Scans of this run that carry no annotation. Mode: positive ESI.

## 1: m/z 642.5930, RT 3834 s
Top (over 70%): 624.6419 625.5952. High (30 to 70%): 341.3150 607.7449. Mid (10 to 30%): 342.4164 369.4025 537.6306 565.5613 570.4514 582.5884.

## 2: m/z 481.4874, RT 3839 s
Top (over 70%): 426.5169. High (30 to 70%): 481.4902. Mid (10 to 30%): 406.4875 427.4837. Low (up to 10%): 388.4797 407.4902.

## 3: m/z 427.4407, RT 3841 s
Top (over 70%): 301.2716 315.2921 329.3385. High (30 to 70%): 258.2365 272.2496 273.2399 286.2599 287.2405 300.2987 343.3498.

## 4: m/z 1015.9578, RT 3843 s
Top (over 70%): 997.9490. High (30 to 70%): 892.7124 956.2605. Mid (10 to 30%): 424.0324 573.6124 630.7537 707.8174 872.9257 881.9935 941.8837.

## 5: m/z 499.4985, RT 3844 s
Top (over 70%): 481.4893. Low (up to 10%): 427.5147.

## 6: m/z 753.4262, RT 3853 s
Top (over 70%): 379.3609. High (30 to 70%): 361.3651. Mid (10 to 30%): 339.9907 736.4454. Low (up to 10%): 735.7972.

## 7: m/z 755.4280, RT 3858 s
Top (over 70%): 379.3868. High (30 to 70%): 380.4209 381.4230 738.3065. Mid (10 to 30%): 340.0852 342.1291 363.4255. Low (up to 10%): 341.0498 736.9875.

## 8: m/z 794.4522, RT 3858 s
Top (over 70%): 184.0730. Mid (10 to 30%): 146.9815 735.5281. Low (up to 10%): 589.5536.

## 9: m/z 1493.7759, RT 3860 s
Top (over 70%): 732.5018 875.5087 1408.8405 1434.1193. High (30 to 70%): 771.8013 789.9055 895.3528 901.7150 927.6410 1435.2140.

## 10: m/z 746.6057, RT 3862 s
Top (over 70%): 184.0048. Mid (10 to 30%): 605.6300.

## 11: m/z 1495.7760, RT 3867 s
Top (over 70%): 897.6787. High (30 to 70%): 599.7493 873.7435 877.5513 1453.3860. Mid (10 to 30%): 426.4099 597.5009 775.7656 896.6984 1478.2008.

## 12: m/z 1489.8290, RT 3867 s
Top (over 70%): 873.7227 899.4895 1235.7720 1407.6451 1472.0602. High (30 to 70%): 871.6663 907.6244 925.3807 1209.6606 1471.2938.

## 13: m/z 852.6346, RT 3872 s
Top (over 70%): 184.0732. Mid (10 to 30%): 425.3990 711.6280.

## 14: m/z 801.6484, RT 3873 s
Top (over 70%): 183.9918. Low (up to 10%): 185.0796 660.8265 783.7318.

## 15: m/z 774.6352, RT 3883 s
Top (over 70%): 183.9598. Mid (10 to 30%): 633.6376.

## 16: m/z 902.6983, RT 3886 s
Top (over 70%): 183.9644. Mid (10 to 30%): 842.6924 843.7201 885.0129. Low (up to 10%): 592.6658 717.6513 761.8417 844.9064 859.7050 884.1278.

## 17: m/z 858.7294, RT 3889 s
Top (over 70%): 815.5786. High (30 to 70%): 474.3567 840.8162. Mid (10 to 30%): 184.0719 385.2706 673.6158 717.6624 798.7280 799.6918 816.5845.

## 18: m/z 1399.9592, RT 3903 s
Top (over 70%): 547.7255 575.5631 823.6792 850.6593 1145.2112 1381.4512. High (30 to 70%): 573.7355 822.6858 1129.4091 1382.2593.

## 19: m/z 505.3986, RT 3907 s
Top (over 70%): 95.0851 109.1008 111.1160 123.1173. High (30 to 70%): 97.1009 125.1325 151.1476 198.0313 229.8942 442.5134.

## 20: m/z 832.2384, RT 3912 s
Top (over 70%): 355.0699. High (30 to 70%): 221.0843 281.0511. Mid (10 to 30%): 149.0448 184.0732 285.0096 299.0616 341.0175 359.0285 415.0368.

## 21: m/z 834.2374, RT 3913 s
Top (over 70%): 355.0699. High (30 to 70%): 149.0446 184.0730 221.0841 281.0509 299.0614 356.0699 357.0671. Mid (10 to 30%): 285.0091 341.0174.

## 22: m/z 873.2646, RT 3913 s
Top (over 70%): 184.0730. Mid (10 to 30%): 146.9818 274.9696 309.2777 599.5114 689.5854 813.5777 814.5762. Low (up to 10%): 185.0766 561.4991.

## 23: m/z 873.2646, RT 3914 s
Top (over 70%): 813.6575. High (30 to 70%): 599.5552 814.6461. Mid (10 to 30%): 687.7664 854.8693 855.8365. Low (up to 10%): 184.0786 688.6624 771.5804 812.7899.

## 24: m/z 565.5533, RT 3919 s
Top (over 70%): 309.2966. High (30 to 70%): 253.2678 291.3135 297.2714. Mid (10 to 30%): 141.0279 155.0663 169.1325 183.1646 197.1870 239.1669.

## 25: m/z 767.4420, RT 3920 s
Top (over 70%): 393.4123. Mid (10 to 30%): 340.0282 620.6949 642.7301 707.6243 708.6747 749.8822 750.5942. Low (up to 10%): 669.6466 748.7656.

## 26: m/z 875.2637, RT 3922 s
Top (over 70%): 815.7716. High (30 to 70%): 816.6992. Mid (10 to 30%): 601.6727 689.8029 690.7709 733.8206 734.8214 831.7241. Low (up to 10%): 815.1229 832.7694.

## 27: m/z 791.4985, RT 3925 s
Top (over 70%): 435.5050 606.6404. High (30 to 70%): 184.0313 417.4845. Mid (10 to 30%): 321.9872 645.6952 667.7740 773.8394 774.5858. Low (up to 10%): 605.6586.

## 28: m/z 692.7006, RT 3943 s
Top (over 70%): 674.6873. High (30 to 70%): 184.0171 634.7699 675.5672. Low (up to 10%): 353.2801 437.2181 505.8514 618.6823 632.6931 656.6559.

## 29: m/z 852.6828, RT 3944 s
Top (over 70%): 183.9721. High (30 to 70%): 711.7089 793.6901. Mid (10 to 30%): 792.6895.

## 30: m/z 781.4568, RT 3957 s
Top (over 70%): 407.4260. High (30 to 70%): 389.4243. Mid (10 to 30%): 340.0003 764.5114. Low (up to 10%): 763.8275.

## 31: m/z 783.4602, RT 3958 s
Top (over 70%): 723.5469. High (30 to 70%): 407.4160 408.4395 409.4384 724.5681. Mid (10 to 30%): 183.9708 389.3618 599.5661 765.4774 766.4918.

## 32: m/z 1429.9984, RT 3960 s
Top (over 70%): 602.6369 1298.1616 1412.3105. High (30 to 70%): 577.5345 654.5750 850.7606 852.5315 1171.9702 1270.1184 1397.7991.

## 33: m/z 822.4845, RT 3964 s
Top (over 70%): 763.6022. High (30 to 70%): 183.9569. Low (up to 10%): 681.7270 779.6939 804.8569 805.7638.

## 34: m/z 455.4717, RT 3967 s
Top (over 70%): 301.2959 437.3192. High (30 to 70%): 272.2292 300.2924 329.3343 342.3423 343.3192 357.3804 435.5146 438.3757.

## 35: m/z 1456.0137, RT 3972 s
Top (over 70%): 877.6742. High (30 to 70%): 578.6505 602.6562 604.6735 850.6074 852.5332 878.5135 879.5925 1395.5446 1438.2499.

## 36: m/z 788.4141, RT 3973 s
Top (over 70%): 647.6853. High (30 to 70%): 183.9733. Low (up to 10%): 392.3073 393.3519 603.6277 770.7254.

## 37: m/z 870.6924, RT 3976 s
Top (over 70%): 183.9501. Low (up to 10%): 811.7073 852.1358 852.9350.

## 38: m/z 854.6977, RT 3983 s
Top (over 70%): 183.9613. High (30 to 70%): 713.7450 811.6775. Mid (10 to 30%): 795.7391. Low (up to 10%): 810.6770 836.8994 837.8061.

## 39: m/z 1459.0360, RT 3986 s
Top (over 70%): 857.5509 858.4116. High (30 to 70%): 801.8031 871.6167 875.6267 883.6165 885.5913. Mid (10 to 30%): 603.7092 839.5055 869.6934.

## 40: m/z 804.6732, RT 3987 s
Top (over 70%): 184.0730. Mid (10 to 30%): 185.0765. Low (up to 10%): 186.0772 804.6753.

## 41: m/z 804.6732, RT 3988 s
Top (over 70%): 183.9501. Mid (10 to 30%): 184.9579 605.5864 663.6760. Low (up to 10%): 185.9560 745.4840 787.0242.

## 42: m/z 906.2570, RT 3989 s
Top (over 70%): 184.0730 221.0840 341.0171 355.0695. High (30 to 70%): 149.0446 225.0426 281.0508 299.0613 359.0280 429.0880.

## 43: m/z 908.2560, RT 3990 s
Top (over 70%): 221.0841 341.0172 355.0697. High (30 to 70%): 149.0446 225.0427 281.0509 343.0155 356.0702 357.0676 359.0281.

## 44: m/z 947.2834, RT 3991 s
Top (over 70%): 928.9202 929.9274. High (30 to 70%): 886.7256. Mid (10 to 30%): 859.5673 864.7991 885.0729 887.7380 904.1010 911.9031 930.8208.

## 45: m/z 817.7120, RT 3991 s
Top (over 70%): 183.9762. Mid (10 to 30%): 799.7604.

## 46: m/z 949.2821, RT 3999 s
Top (over 70%): 930.9224 931.9307. High (30 to 70%): 264.2534 866.8387 867.9392 889.9471 932.9194. Mid (10 to 30%): 864.7519 888.9284 891.8760.

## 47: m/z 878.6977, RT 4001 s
Top (over 70%): 183.9741. Mid (10 to 30%): 604.5626 818.5757 819.6447. Low (up to 10%): 465.4482 737.7241 861.6876.

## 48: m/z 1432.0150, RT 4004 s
Top (over 70%): 857.6665 1372.2245 1413.1300. High (30 to 70%): 577.5347 761.3763 827.5691 1330.2441 1342.6935 1414.3270 1418.5614.

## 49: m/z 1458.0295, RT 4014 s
Top (over 70%): 854.5200 857.5790 879.6891. High (30 to 70%): 578.4895 601.5721 603.6639 604.6982 605.6926 852.5387 1440.0526.

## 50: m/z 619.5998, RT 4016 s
Top (over 70%): 363.4003. High (30 to 70%): 345.4191. Mid (10 to 30%): 391.4646 601.6913. Low (up to 10%): 135.0578 149.1232 205.1525 219.1882 233.2956 281.3427.

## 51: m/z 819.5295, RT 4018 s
Top (over 70%): 184.0013. High (30 to 70%): 463.4976 634.7058. Mid (10 to 30%): 185.0035 445.5183 678.7028 760.6221 801.8427 802.7098. Low (up to 10%): 321.9412.

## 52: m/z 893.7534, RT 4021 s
Top (over 70%): 184.0731. Mid (10 to 30%): 146.9819 524.5756 710.6135. Low (up to 10%): 185.0768 688.6288.

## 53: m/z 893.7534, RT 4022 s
Top (over 70%): 834.6625. High (30 to 70%): 524.6046 833.6802. Mid (10 to 30%): 493.4738 709.6099 710.7425 875.7886. Low (up to 10%): 437.4717 438.5032 465.4931.

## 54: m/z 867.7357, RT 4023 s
Top (over 70%): 184.0730. Mid (10 to 30%): 146.9816 185.0764. Low (up to 10%): 124.9998.

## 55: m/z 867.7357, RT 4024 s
Top (over 70%): 808.7019. Mid (10 to 30%): 684.6870 743.7988 782.7085 807.7855 849.8607 850.8995. Low (up to 10%): 184.0204 726.6794 824.7872.

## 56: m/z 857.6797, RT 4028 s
Top (over 70%): 857.6815. Mid (10 to 30%): 184.0732 281.1721 575.4272 601.4431. Low (up to 10%): 185.0765 577.5178 579.4620 599.5001 745.5551.

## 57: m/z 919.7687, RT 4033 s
Top (over 70%): 184.0732. Mid (10 to 30%): 146.9821 736.6326. Low (up to 10%): 177.8639 185.0764 253.2623 527.2649 533.2599 639.1512 832.5987.

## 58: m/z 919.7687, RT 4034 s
Top (over 70%): 859.8326 860.7409 901.9051. High (30 to 70%): 639.2892 736.7894 837.9311 861.7233 901.0054 902.8232. Mid (10 to 30%): 884.8362.

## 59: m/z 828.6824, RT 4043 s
Top (over 70%): 183.9644. Low (up to 10%): 687.6954.

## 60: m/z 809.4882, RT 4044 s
Top (over 70%): 435.4222. High (30 to 70%): 417.4448. Mid (10 to 30%): 339.9754 792.2957. Low (up to 10%): 418.4548 436.4311.

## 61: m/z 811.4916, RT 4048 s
Top (over 70%): 435.4858 437.4893. High (30 to 70%): 417.4587 419.5101 436.4572 794.3109. Mid (10 to 30%): 340.0941 342.0693 751.5220 752.6882.

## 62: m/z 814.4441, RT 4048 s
Top (over 70%): 184.0732. High (30 to 70%): 339.2890 423.3826. Mid (10 to 30%): 395.3516 814.4456. Low (up to 10%): 367.3197 392.2917 451.4149 476.3854.

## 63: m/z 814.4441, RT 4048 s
Top (over 70%): 392.3008 476.4259. High (30 to 70%): 796.7479. Mid (10 to 30%): 183.9908 339.3142 364.2688 420.3696 423.4115 448.4319. Low (up to 10%): 474.4678.

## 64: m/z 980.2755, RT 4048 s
Top (over 70%): 221.0843 281.0511 341.0178 355.0699. High (30 to 70%): 149.0448 225.0430 299.0618 359.0285 415.0369. Mid (10 to 30%): 239.0950.

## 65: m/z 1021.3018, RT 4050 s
Top (over 70%): 963.5928 1004.0694. High (30 to 70%): 328.8624 462.2181 887.9825 891.7958 962.6464 987.9642 1005.0329. Mid (10 to 30%): 561.7846.

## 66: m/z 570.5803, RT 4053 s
Top (over 70%): 553.6484 570.5884. High (30 to 70%): 552.6385. Mid (10 to 30%): 511.4349 554.6169 562.9199. Low (up to 10%): 430.0942 510.5299 535.5061 561.9203.

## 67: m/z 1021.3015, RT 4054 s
Top (over 70%): 962.6696. High (30 to 70%): 612.6708 613.6450 658.6224 659.7357 961.7733 1003.1779 1003.9597. Mid (10 to 30%): 663.7834 960.9564.

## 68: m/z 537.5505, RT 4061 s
Top (over 70%): 483.5423 520.5980. High (30 to 70%): 482.5575. Mid (10 to 30%): 281.3183 282.2976 296.3226 462.5209 463.5261 519.5134. Low (up to 10%): 465.5226.

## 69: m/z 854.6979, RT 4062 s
Top (over 70%): 183.9556. Mid (10 to 30%): 795.7858. Low (up to 10%): 691.7800 713.7751 836.8859 837.8188.

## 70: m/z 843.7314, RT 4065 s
Top (over 70%): 183.9793. Mid (10 to 30%): 825.8050.

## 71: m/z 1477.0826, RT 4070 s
Top (over 70%): 875.5980 876.5894. High (30 to 70%): 601.5948 602.6900. Mid (10 to 30%): 873.5851 874.6138 902.6603. Low (up to 10%): 603.7245 878.7408 900.6622.

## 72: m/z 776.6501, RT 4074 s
Top (over 70%): 183.9791. Mid (10 to 30%): 392.3417 591.6444 758.7772. Low (up to 10%): 635.6528 759.7624.

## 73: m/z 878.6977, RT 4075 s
Top (over 70%): 184.0340 819.7352. High (30 to 70%): 604.6568. Mid (10 to 30%): 451.5334 479.4927 579.5248 631.6740 818.7424 860.7043 861.8577.

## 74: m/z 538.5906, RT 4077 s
Top (over 70%): 520.6984 521.6219. High (30 to 70%): 522.4892. Mid (10 to 30%): 282.3068.

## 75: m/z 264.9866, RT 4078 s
Top (over 70%): 222.9767 223.9779 264.9868. Mid (10 to 30%): 224.9786. Low (up to 10%): 247.2416.

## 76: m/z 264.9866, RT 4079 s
Top (over 70%): 247.2693. Mid (10 to 30%): 149.0905. Low (up to 10%): 81.0836 135.1170 137.1261 151.1397 163.1628 177.2181 191.2051 206.1228.

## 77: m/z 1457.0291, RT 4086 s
Top (over 70%): 851.5979 852.6245 880.6201. High (30 to 70%): 578.6633 606.7042 879.5491. Mid (10 to 30%): 577.2148 853.6907 878.6038 881.6569.

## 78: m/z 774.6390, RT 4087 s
Top (over 70%): 183.9997. Mid (10 to 30%): 756.8453. Low (up to 10%): 538.7002 633.6017 731.6940.

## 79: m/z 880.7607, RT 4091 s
Top (over 70%): 605.5779. High (30 to 70%): 579.5232. Mid (10 to 30%): 581.5339 863.7111. Low (up to 10%): 553.4777 862.9328.

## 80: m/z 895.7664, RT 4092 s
Top (over 70%): 184.0731. Mid (10 to 30%): 124.9996 146.9813. Low (up to 10%): 185.0761.

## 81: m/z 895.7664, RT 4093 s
Top (over 70%): 810.7838 877.8075 878.8765. High (30 to 70%): 836.0081 836.8325 837.7709. Mid (10 to 30%): 183.9651 495.5206 710.7539 798.9360.

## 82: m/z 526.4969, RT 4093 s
Top (over 70%): 526.4964. Low (up to 10%): 268.2998 269.3030 272.2974 296.3310 297.3341 298.3376 356.3893 507.5688 508.5707.

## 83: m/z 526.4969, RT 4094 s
Top (over 70%): 509.4601. High (30 to 70%): 507.8869. Mid (10 to 30%): 454.4779 466.4125 517.9101 518.5724.

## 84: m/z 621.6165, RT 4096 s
Top (over 70%): 309.2809 365.3771. High (30 to 70%): 169.0896 183.1399 211.1773 225.1815 239.2083 297.2892 347.4155 407.4760.

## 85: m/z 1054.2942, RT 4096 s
Top (over 70%): 221.0841 281.0509 355.0697. High (30 to 70%): 149.0447 225.0426 285.0094 299.0616 341.0172 359.0284 415.0367.

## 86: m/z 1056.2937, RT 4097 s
Top (over 70%): 149.0447 221.0840 281.0511 355.0698. High (30 to 70%): 147.0655 225.0428 285.0090 299.0615 341.0172 356.0701.

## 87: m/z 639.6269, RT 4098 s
Top (over 70%): 621.5988. High (30 to 70%): 201.1025 622.6351. Mid (10 to 30%): 313.3766 581.5614 631.8051. Low (up to 10%): 157.9695 161.1888 434.3507 580.7151.

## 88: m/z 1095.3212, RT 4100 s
Top (over 70%): 1077.2010. High (30 to 70%): 1036.0088 1078.1138. Mid (10 to 30%): 390.1339 430.4459 891.9720 994.1279 1034.1195 1036.8877 1065.1315.

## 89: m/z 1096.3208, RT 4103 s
Top (over 70%): 1079.1348 1080.0264. High (30 to 70%): 712.5593 993.5818 1012.4619 1035.0596 1036.2013 1037.2682 1042.4150. Mid (10 to 30%): 1008.9664.

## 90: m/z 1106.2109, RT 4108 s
Top (over 70%): 553.6109. High (30 to 70%): 552.6082 554.6138. Low (up to 10%): 296.3312.

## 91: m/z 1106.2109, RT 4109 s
Top (over 70%): 553.6828. High (30 to 70%): 552.7786. Mid (10 to 30%): 554.6486.

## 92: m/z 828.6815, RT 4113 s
Top (over 70%): 183.9922. Low (up to 10%): 687.8265 810.8743.

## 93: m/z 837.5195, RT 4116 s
Top (over 70%): 463.4872. High (30 to 70%): 445.5095. Mid (10 to 30%): 340.0029 778.7064 820.5415. Low (up to 10%): 777.6791 819.8646.

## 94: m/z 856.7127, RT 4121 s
Top (over 70%): 184.0307. Low (up to 10%): 771.8311 838.8879 839.8345.

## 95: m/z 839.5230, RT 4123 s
Top (over 70%): 463.4749 465.5188 780.6852. High (30 to 70%): 445.4612 447.5053 464.5230 779.7215 822.5521. Mid (10 to 30%): 792.5623 821.8788.

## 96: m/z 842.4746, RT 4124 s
Top (over 70%): 842.4720. High (30 to 70%): 521.5057 825.7543. Mid (10 to 30%): 183.9710 495.4735 597.5350 625.5623. Low (up to 10%): 392.3118 569.4955 824.9196.

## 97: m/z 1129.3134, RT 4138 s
Top (over 70%): 221.0843 281.0508 355.0696. High (30 to 70%): 149.0447 225.0427 285.0089 299.0615 341.0175 359.0287. Mid (10 to 30%): 147.0659.

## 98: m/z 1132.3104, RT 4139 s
Top (over 70%): 149.0447 221.0844. High (30 to 70%): 225.0431 281.0512 299.0618 341.0174 355.0698 356.0706 357.0671 580.6406.

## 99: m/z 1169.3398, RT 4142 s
Top (over 70%): 1152.1598. High (30 to 70%): 1110.0281. Mid (10 to 30%): 546.6476 562.4626 563.4113 1112.0568 1152.9427. Low (up to 10%): 470.2971 723.8322 1136.2391.

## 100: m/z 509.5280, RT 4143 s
Top (over 70%): 509.5206. High (30 to 70%): 450.9908 491.1711. Mid (10 to 30%): 271.3250 285.3004 299.3545 327.3417 341.3831 355.4318 492.4398.

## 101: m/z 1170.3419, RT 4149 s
Top (over 70%): 1154.0763. High (30 to 70%): 919.7170 920.6321 1084.1157 1088.0411 1112.1465. Mid (10 to 30%): 731.9069 901.1561 916.1962 1142.0602.

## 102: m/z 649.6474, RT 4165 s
Top (over 70%): 375.3979 393.3521. High (30 to 70%): 169.0808 197.2164 211.1282 225.1375 239.1925 253.2186 297.2352 337.3022.

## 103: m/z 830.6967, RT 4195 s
Top (over 70%): 183.9345. Mid (10 to 30%): 574.5090 602.6269 812.8252. Low (up to 10%): 573.5078 576.5386 601.5425 689.6782.

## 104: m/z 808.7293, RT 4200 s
Top (over 70%): 535.5924 563.5745. High (30 to 70%): 509.5798 523.5842 537.6022 549.5998. Mid (10 to 30%): 521.6069 577.6166 791.7488. Low (up to 10%): 495.5578.

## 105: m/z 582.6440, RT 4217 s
Top (over 70%): 582.6458. High (30 to 70%): 296.3315 297.3349 325.3661 563.6324. Mid (10 to 30%): 268.3002 269.3036 324.3629 353.3976 564.6364.

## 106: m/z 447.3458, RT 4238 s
Top (over 70%): 141.0519 289.0798. Mid (10 to 30%): 85.0482 99.0700 307.1818. Low (up to 10%): 148.9488 429.4414.

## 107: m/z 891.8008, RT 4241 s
Top (over 70%): 635.6841 873.8491. High (30 to 70%): 549.6795 551.6592 575.6664 577.5921 636.6369 831.9457 832.9716 874.9632.

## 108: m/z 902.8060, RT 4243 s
Top (over 70%): 602.6692 603.6406 885.8962. High (30 to 70%): 601.6859 604.6379 605.6484. Mid (10 to 30%): 867.8928 884.9849. Low (up to 10%): 578.6321 579.6246.

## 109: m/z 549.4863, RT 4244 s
Top (over 70%): 549.4922. Mid (10 to 30%): 313.2458. Low (up to 10%): 135.0169 211.1293 219.1623 237.1742 239.1659 265.2152 285.2118 531.4559.

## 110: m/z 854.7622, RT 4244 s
Top (over 70%): 184.0732. Mid (10 to 30%): 185.0767 550.4918 572.4715 576.5066 577.5087 598.4887 599.4931. Low (up to 10%): 551.4929 600.5079.

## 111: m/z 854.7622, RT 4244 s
Top (over 70%): 510.5834 598.5927 838.7365. High (30 to 70%): 509.5386 572.5407 597.5809 599.5707. Mid (10 to 30%): 571.6101 573.6398 600.6567.

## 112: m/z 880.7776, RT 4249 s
Top (over 70%): 184.0731. Mid (10 to 30%): 576.5070 577.5110 578.5233 598.4883 599.4962 600.5021 602.5226 624.5031 625.5099.

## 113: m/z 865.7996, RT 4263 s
Top (over 70%): 535.6010. High (30 to 70%): 564.6452 565.6302 566.6338 579.6461 580.6520 591.6526 592.6490 611.6359 848.8775.

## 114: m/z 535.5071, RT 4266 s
Top (over 70%): 481.5144. High (30 to 70%): 281.1923 307.2968 517.4882 519.0098. Mid (10 to 30%): 155.1011 225.1131 237.2289 263.2831 289.3143.

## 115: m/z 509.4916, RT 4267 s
Top (over 70%): 451.0216 491.2090. High (30 to 70%): 263.2171 281.2320 492.3300. Mid (10 to 30%): 141.0130 155.0670 225.1882 269.1626 452.0481.

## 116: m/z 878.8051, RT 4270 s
Top (over 70%): 578.6599 579.6143. High (30 to 70%): 577.6859 604.6312 605.6299. Mid (10 to 30%): 603.6390 861.8669.

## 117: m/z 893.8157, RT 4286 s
Top (over 70%): 564.6277 593.6167 594.6342. High (30 to 70%): 563.5930 565.6121 592.6309 605.6116 606.5986 875.9111 876.8535.

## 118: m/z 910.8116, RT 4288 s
Top (over 70%): 564.6044 565.5699 893.8432. High (30 to 70%): 563.6115 653.5927. Mid (10 to 30%): 611.6801 626.5922 627.6249 651.5861 652.6121.

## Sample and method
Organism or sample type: Homo sapiens
Mass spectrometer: LTQ Orbitrap Velos
Treatment: MERS-CoV expressing RFP infection
Time: 3 hours
Material: Calu-3 2B4 cells
Method: lipidomics, positive mode
Project: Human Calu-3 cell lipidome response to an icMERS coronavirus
